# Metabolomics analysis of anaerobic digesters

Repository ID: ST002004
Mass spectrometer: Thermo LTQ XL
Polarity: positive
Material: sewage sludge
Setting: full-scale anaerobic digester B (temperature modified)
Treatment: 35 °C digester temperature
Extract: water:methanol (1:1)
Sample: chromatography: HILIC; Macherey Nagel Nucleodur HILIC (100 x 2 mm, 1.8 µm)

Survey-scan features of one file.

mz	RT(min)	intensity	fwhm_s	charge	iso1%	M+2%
318.079	10.31	1.2e4	11	-	-	-
264.181	10.31	1.1e4	8	-	-	-
571.220	10.31	1.0e4	12	-	-	-
286.093	10.31	1.0e4	4	-	-	-
459.350	10.31	8.4e3	5	-	-	-
164.117	10.33	2.1e4	12	-	-	-
330.151	10.34	1.8e4	12	-	-	-
343.023	10.34	1.5e4	15	-	-	-
797.498	10.34	1.2e4	5	-	-	-
98.975	10.34	8.8e3	7	-	-	-
281.189	10.36	5.0e4	11	-	-	-
552.351	10.36	2.0e4	19	-	-	-
199.180	10.36	9.9e3	10	-	-	-
168.123	10.36	9.2e3	7	-	-	-
123.091	10.37	1.5e5	14	-	-	-
449.216	10.37	9.9e4	10	-	-	-
263.178	10.37	6.9e4	11	-	-	-
146.093	10.37	2.3e4	4	-	-	-
59.061	10.37	1.6e4	9	-	-	-
224.070	10.37	1.6e4	8	-	-	-
176.139	10.39	2.8e5	10	1	6	-
303.061	10.39	3.7e4	13	-	-	-
178.125	10.39	3.5e4	17	-	-	-
170.128	10.39	3.0e4	16	-	-	-
553.020	10.39	2.2e4	10	-	-	-
286.102	10.39	1.7e4	5	-	-	-
194.117	10.39	1.5e4	12	-	-	-
268.082	10.39	9.1e3	11	-	-	-
455.347	10.39	9.0e3	8	-	-	-
116.070	10.40	5.1e4	9	-	-	-
246.206	10.40	3.2e4	19	-	-	-
479.276	10.40	1.5e4	11	-	-	-
146.099	10.40	1.4e4	18	-	-	-
567.327	10.40	1.2e4	13	-	-	-
140.001	10.41	9.9e4	13	-	-	-
158.996	10.41	5.4e4	10	-	-	-
326.066	10.41	3.8e4	19	-	-	-
81.988	10.41	2.9e4	11	-	-	-
164.116	10.41	2.8e4	20	-	-	-
286.100	10.41	2.3e4	19	-	-	-
212.086	10.41	2.0e4	13	-	-	-
574.004	10.41	1.2e4	4	3	61	-
60.044	10.43	4.1e5	11	-	-	-
104.992	10.43	1.4e5	4	-	-	-
136.940	10.43	7.7e4	11	-	-	-
219.017	10.43	5.4e4	10	-	-	-
192.141	10.43	5.2e4	14	-	-	-
567.027	10.43	4.1e4	4	3	69	-
609.175	10.43	3.7e4	6	-	-	-
288.118	10.43	2.7e4	8	-	-	-
196.952	10.43	2.4e4	10	-	-	-
158.012	10.43	2.0e4	14	-	-	-
146.094	10.43	1.4e4	8	-	-	-
104.107	10.43	1.3e4	12	-	-	-
79.991	10.43	8.6e3	7	-	-	-
120.966	10.44	3.9e5	4	-	-	-
181.028	10.44	7.3e4	15	-	-	-
567.695	10.44	1.9e4	8	-	-	-
199.039	10.44	1.8e4	17	-	-	-
260.044	10.44	1.8e4	19	-	-	-
384.081	10.44	1.1e4	4	-	-	-
363.005	10.46	4.8e4	6	-	-	-
96.921	10.46	1.3e4	5	-	-	-
180.978	10.47	7.5e4	11	-	-	-
581.702	10.47	2.8e4	9	3	63	-
297.159	10.47	2.6e4	6	-	-	-
277.061	10.49	2.9e5	4	1	7	-
593.201	10.49	9.0e4	6	1	34	-
546.193	10.49	3.1e4	6	-	-	-
541.166	10.49	2.8e4	4	-	-	-
450.649	10.49	2.0e4	6	-	-	-
180.987	10.49	1.5e4	5	-	-	-
140.068	10.50	2.3e5	6	-	-	-
299.044	10.50	1.2e5	10	-	-	-
239.101	10.50	1.1e5	10	-	-	-
64.017	10.50	8.9e4	4	-	-	-
239.110	10.50	8.8e4	7	-	-	-
239.099	10.50	7.8e4	7	-	-	-
568.175	10.50	7.2e4	4	-	-	-
156.042	10.50	3.4e4	5	-	-	-
419.277	10.50	3.2e4	8	-	-	-
563.148	10.50	1.8e4	4	-	-	-
241.102	10.52	2.3e5	11	-	-	-
80.948	10.52	7.1e4	8	-	-	-
381.047	10.52	3.6e4	9	-	-	-
239.116	10.52	3.2e4	8	-	-	-
406.073	10.52	2.2e4	5	-	-	-
347.032	10.53	1.4e5	9	-	-	-
369.014	10.53	4.9e4	14	-	-	-
590.157	10.53	2.0e4	5	-	-	-
625.153	10.53	1.8e4	10	-	-	-
204.967	10.55	1.6e4	7	-	-	-
499.186	10.56	6.1e4	11	-	-	-
477.205	10.56	4.9e4	9	-	-	-
122.964	10.56	2.7e4	11	-	-	-
451.016	10.56	2.0e4	4	-	-	-
262.084	10.56	1.8e4	7	-	-	-
121.974	10.56	1.4e4	6	-	-	-
104.990	10.58	2.3e5	7	-	-	-
543.150	10.58	4.4e4	10	-	-	-
242.105	10.58	2.5e4	10	-	-	-
106.045	10.58	1.6e4	20	-	-	-
104.976	10.59	6.9e4	5	-	-	-
341.028	10.59	3.3e4	4	-	-	-
284.073	10.61	1.4e5	10	-	-	-
611.082	10.61	7.7e4	14	-	-	-
521.167	10.61	4.3e4	8	-	-	-
283.077	10.61	1.9e4	6	-	-	-
239.159	10.61	1.7e4	11	-	-	-
447.076	10.62	2.4e5	14	1	16	-
285.065	10.62	7.0e4	12	-	-	-
693.086	10.62	4.0e4	8	-	-	-
128.953	10.63	2.8e4	10	-	-	-
254.983	10.63	1.2e4	8	-	-	-
529.078	10.65	1.0e5	15	1	16	-
326.957	10.65	3.4e4	37	-	-	-
187.032	10.65	2.8e4	10	-	-	-
612.085	10.65	1.7e4	6	-	-	-
186.991	10.68	1.8e5	15	-	-	-
82.026	10.68	9.9e4	35	-	-	-
351.010	10.68	2.4e4	14	-	-	-
268.935	10.68	2.1e4	16	-	-	-
432.981	10.68	1.8e4	21	-	-	-
269.006	10.69	6.4e4	10	-	-	-
285.976	10.69	1.7e4	14	-	-	-
105.012	10.69	1.6e4	16	-	-	-
204.967	10.69	1.6e4	5	-	-	-
104.976	10.71	9.0e4	10	-	-	-
105.023	10.71	8.3e4	12	-	-	-
104.961	10.71	8.2e4	25	-	-	-
106.996	10.71	4.8e4	26	-	-	-
104.983	10.71	4.1e4	24	-	-	-
187.069	10.71	3.4e4	29	-	-	-
186.985	10.71	3.4e4	10	-	-	-
269.126	10.71	2.1e4	25	-	-	-
268.976	10.71	2.0e4	11	-	-	-
551.355	10.71	1.9e4	20	-	-	-
105.117	10.71	1.6e4	15	-	-	-
173.787	10.71	1.4e4	10	-	-	-
104.743	10.71	1.2e4	8	-	-	-
352.005	10.72	1.6e5	27	-	-	-
271.002	10.72	6.9e4	25	-	-	-
186.983	10.72	5.2e4	5	-	-	-
187.006	10.72	4.6e4	11	-	-	-
186.983	10.72	3.7e4	32	-	-	-
104.982	10.72	3.6e4	19	-	-	-
268.981	10.72	3.1e4	30	-	-	-
66.149	10.72	1.9e4	76	-	-	-
105.014	10.72	1.7e4	17	-	-	-
80.948	10.74	1.3e5	20	-	-	-
597.010	10.75	2.3e5	15	1	14	-
104.989	10.75	1.4e5	15	-	-	-
269.011	10.75	3.8e4	13	-	-	-
261.092	10.75	2.5e4	7	-	-	-
508.990	10.75	1.8e4	18	-	-	-
146.018	10.76	3.4e5	30	-	-	-
490.963	10.76	2.8e4	16	-	-	-
254.983	10.76	2.5e4	17	-	-	-
194.679	10.76	1.7e4	7	-	-	-
448.081	10.76	1.4e4	7	-	-	-
51.115	10.76	1.3e4	10	-	-	-
99.360	10.76	1.2e4	18	-	-	-
353.005	10.78	3.3e4	17	-	-	-
65.012	10.78	2.7e4	39	-	-	-
435.009	10.78	2.7e4	17	-	-	-
186.992	10.79	1.5e5	11	-	-	-
679.015	10.79	7.6e4	16	-	-	-
326.069	10.79	2.6e4	10	-	-	-
244.954	10.81	1.2e5	48	-	-	-
516.010	10.81	4.7e4	26	-	-	-
761.018	10.81	4.0e4	11	-	-	-
187.032	10.81	3.0e4	9	-	-	-
61.310	10.81	2.6e4	44	-	-	-
164.947	10.81	2.0e4	23	-	-	-
406.073	10.81	1.9e4	16	-	-	-
165.113	10.81	1.8e4	13	-	-	-
434.008	10.82	8.4e4	24	-	-	-
186.921	10.82	3.6e4	31	-	-	-
332.074	10.82	3.1e4	35	-	-	-
268.870	10.82	2.0e4	23	-	-	-
93.809	10.82	1.6e4	46	-	-	-
187.000	10.84	1.5e5	34	-	-	-
268.993	10.84	9.3e4	15	-	-	-
269.005	10.84	9.0e4	22	-	-	-
187.003	10.84	5.5e4	19	-	-	-
408.960	10.84	3.6e4	10	-	-	-
268.977	10.84	2.4e4	13	-	-	-
186.974	10.84	2.1e4	12	-	-	-
285.975	10.84	2.1e4	9	-	-	-
226.988	10.85	8.5e4	44	-	-	-
448.978	10.85	4.1e4	24	-	-	-
186.978	10.85	2.6e4	8	-	-	-
330.062	10.85	2.4e4	11	-	-	-
187.002	10.87	6.1e4	16	-	-	-
292.959	10.87	4.8e4	37	-	-	-
426.988	10.87	4.4e4	12	-	-	-
268.985	10.87	2.8e4	21	-	-	-
186.977	10.87	2.4e4	23	-	-	-
269.017	10.87	1.8e4	9	-	-	-
186.991	10.88	1.3e5	16	-	-	-
